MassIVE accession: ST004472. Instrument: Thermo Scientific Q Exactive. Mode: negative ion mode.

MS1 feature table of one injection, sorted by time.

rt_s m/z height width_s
433 218.034 2.6e5 45
433 398.104 1.2e5 5
433 462.286 1.2e5 5
433 201.055 1.1e5 12
433 331.176 1.1e5 5
433 224.165 1.6e5 11
433 206.082 1.5e5 5
433 596.291 1.5e5 5
434 100.004 3.1e5 14
434 96.970 1.3e5 11
434 599.490 1.1e5 5
435 571.288 1.9e5 5
435 578.325 1.9e5 3
435 285.126 1.2e5 7
435 502.318 1.1e5 4
436 622.997 1.5e5 34
437 330.919 1.2e5 20
437 621.999 2.1e5 17
439 160.842 3.1e5 2
439 162.839 2.6e5 2
439 164.836 1.2e5 3
439 663.291 1.2e5 5
439 142.917 1.1e5 10
439 140.922 1.1e5 10
440 231.077 2.6e5 12
441 661.275 3.2e5 7
441 541.494 1.4e5 13
441 498.657 1.2e5 6
441 530.279 6.5e5 6
441 597.494 1.8e5 46
442 835.009 1.3e5 5
442 531.282 1.8e5 6
442 595.497 1.6e5 41
442 330.134 1.2e5 5
442 142.918 1.1e5 4
442 140.922 1.1e5 4
442 70.927 1.1e5 4
443 569.993 1.5e5 19
446 568.995 1.9e5 18
446 178.051 1.9e5 7
446 874.006 1.8e5 35
447 945.009 1.2e5 21
450 172.098 1.9e5 8
450 123.048 1.8e5 45
450 278.476 1.2e5 29
450 162.839 2.1e5 2
451 498.262 4.8e5 7
451 462.286 1.9e5 6
451 545.489 1.4e5 8
451 625.992 1.3e5 29
452 141.029 1.3e5 14
452 927.674 1.1e5 23
452 263.628 1.9e5 8
453 465.305 2.6e5 6
453 528.263 2.6e5 8
453 158.082 2.1e5 52
453 499.323 1.3e5 4
453 639.000 1.1e5 9
453 536.321 1.1e5 2
453 439.483 2.1e5 42
453 234.048 1.3e5 27
453 694.334 1.1e5 23
454 464.301 9.1e5 7
454 305.977 7.3e5 44
454 500.278 5.9e5 6
454 487.493 2.9e5 43
454 784.336 2.5e5 30
454 786.333 1.4e5 27
455 479.991 2.9e5 22
455 543.492 2.3e5 32
455 640.331 2.2e5 15
455 307.974 1.8e5 44
455 767.334 1.6e5 26
455 698.661 1.4e5 10
455 196.973 1.3e5 42
455 442.658 1.3e5 6
455 875.337 1.2e5 12
455 571.991 1.1e5 31
455 243.062 2.3e5 22
455 803.335 1.4e5 25
455 355.484 1.1e5 17
455 478.659 1.1e5 27
456 410.651 2.2e5 30
456 443.324 1.7e5 21
456 147.066 1.1e5 24
456 804.001 1.2e5 15
456 160.842 2.6e5 3
457 946.008 1.2e5 9
457 695.332 7.5e5 38
457 302.981 5.5e5 44
457 693.335 4.5e5 40
457 697.329 3.3e5 39
457 783.671 2.6e5 30
457 458.995 1.9e5 43
457 729.335 1.4e5 10
457 675.667 1.3e5 9
457 657.333 1.2e5 6
457 926.342 1.1e5 5
458 838.005 5.5e5 39
458 480.657 3.3e5 22
